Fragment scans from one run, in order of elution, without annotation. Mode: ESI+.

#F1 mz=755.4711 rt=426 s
123.0417:1 137.0570:1 181.0846:1 183.0648:1 184.0741:1 197.0799:1 209.0801:1 223.0943:1 237.1105:1 267.1196:1 329.1609:1 699.4101:4 700.4095:2 753.4552:2 755.4707:100

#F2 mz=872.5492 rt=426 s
123.0422:3 181.0844:2 195.1022:1 197.0800:2 255.1212:1 311.1481:1 326.1777:2 344.1859:3 372.1804:4 390.1930:5 391.1929:2 403.1966:2 447.3280:2 605.3983:4 700.4010:2 791.4973:3 791.5819:1 812.5283:6 813.5551:6 814.5646:3 816.4790:2 872.5489:100

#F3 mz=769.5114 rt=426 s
269.0827:21 287.0923:32 289.1071:16 305.1038:23 315.0880:70 317.1033:15 333.0987:100 334.1024:24 343.1547:21 351.1088:63 361.0937:25 371.1514:30 379.1043:58 389.1609:69 390.1634:18 407.1717:16 435.1679:25 445.2238:57 446.2267:19 463.2338:25 519.2961:16 767.4677:32

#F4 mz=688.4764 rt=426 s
123.0420:9 137.0594:6 181.0848:6 205.0873:8 223.0971:5 233.0823:11 237.1104:6 251.0929:43 252.0965:5 255.1223:9 269.1049:9 308.1559:5 329.1552:6 387.2064:6 516.3307:5 576.3510:8 628.4537:16 629.4600:5 631.4199:13 632.4490:5 686.4597:17 688.4784:100

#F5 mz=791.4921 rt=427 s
661.3568:1 679.3668:1 735.4281:5 736.4338:2 788.5225:1 791.4922:100

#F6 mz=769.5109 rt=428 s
123.0432:19 241.0857:19 269.0824:65 287.0941:39 289.1061:19 305.1021:26 315.0877:68 315.1605:18 333.0997:100 343.1533:67 351.1091:49 361.0942:18 371.1505:46 379.1025:44 389.1604:67 417.2269:37 435.1706:17 445.2234:63 446.2254:17 463.2346:18 519.2969:28 767.4687:59

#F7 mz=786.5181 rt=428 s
123.0429:2 255.1229:2 282.1507:2 300.1618:4 318.1717:5 328.1558:3 343.1556:2 346.1659:14 347.1687:3 364.1784:3 379.1031:2 445.2292:2 519.2986:2 614.3666:3 666.4702:3 674.3890:2 705.5399:2 726.4927:15 727.5030:7 728.5118:3 735.4298:7 786.5127:100

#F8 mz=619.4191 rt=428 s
123.0433:2 137.0580:1 181.0852:2 195.1005:1 197.0817:2 209.0804:2 237.1088:1 255.1237:1 313.1665:2 329.1575:2 335.2194:3 341.2086:2 477.9924:2 540.0056:5 558.0193:1 563.3605:3 564.3618:1 565.3750:2 616.4963:2 617.4056:11 617.4749:3 619.4194:100

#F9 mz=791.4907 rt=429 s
661.3564:1 735.4283:4 736.4295:1 788.5264:1 791.4909:100

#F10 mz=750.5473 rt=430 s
123.0433:1 181.0865:1 221.1154:1 255.1209:1 329.1576:1 496.3232:1 747.5146:1 750.5479:100

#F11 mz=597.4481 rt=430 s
123.0429:14 165.0549:7 181.0835:6 193.0837:8 195.1012:10 197.0795:6 209.0803:11 223.0937:7 235.1325:7 237.1125:8 237.1479:7 251.1268:6 253.1409:6 265.1056:7 293.1375:6 293.1728:7 295.1159:8 295.1551:13 319.2249:32 320.2277:6 595.4521:100 597.4515:39

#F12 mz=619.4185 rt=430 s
123.0425:6 181.0846:4 195.1003:2 197.0815:3 237.1098:2 247.1667:2 255.1231:3 329.1585:3 335.2253:3 393.9645:3 475.9943:3 540.0093:5 558.0098:2 563.3496:6 565.3671:3 616.4667:2 616.5015:3 617.3493:3 617.4073:18 617.4763:5 617.5109:6 619.4190:100

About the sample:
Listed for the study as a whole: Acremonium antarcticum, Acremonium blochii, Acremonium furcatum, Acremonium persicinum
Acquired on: impact HD
Study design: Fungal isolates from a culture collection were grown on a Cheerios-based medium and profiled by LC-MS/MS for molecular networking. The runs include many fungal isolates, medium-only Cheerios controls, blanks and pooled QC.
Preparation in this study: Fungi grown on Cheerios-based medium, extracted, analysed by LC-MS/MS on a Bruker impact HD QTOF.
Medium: Cheerios-based medium
Method: LC-MS/MS, Bruker impact HD
Data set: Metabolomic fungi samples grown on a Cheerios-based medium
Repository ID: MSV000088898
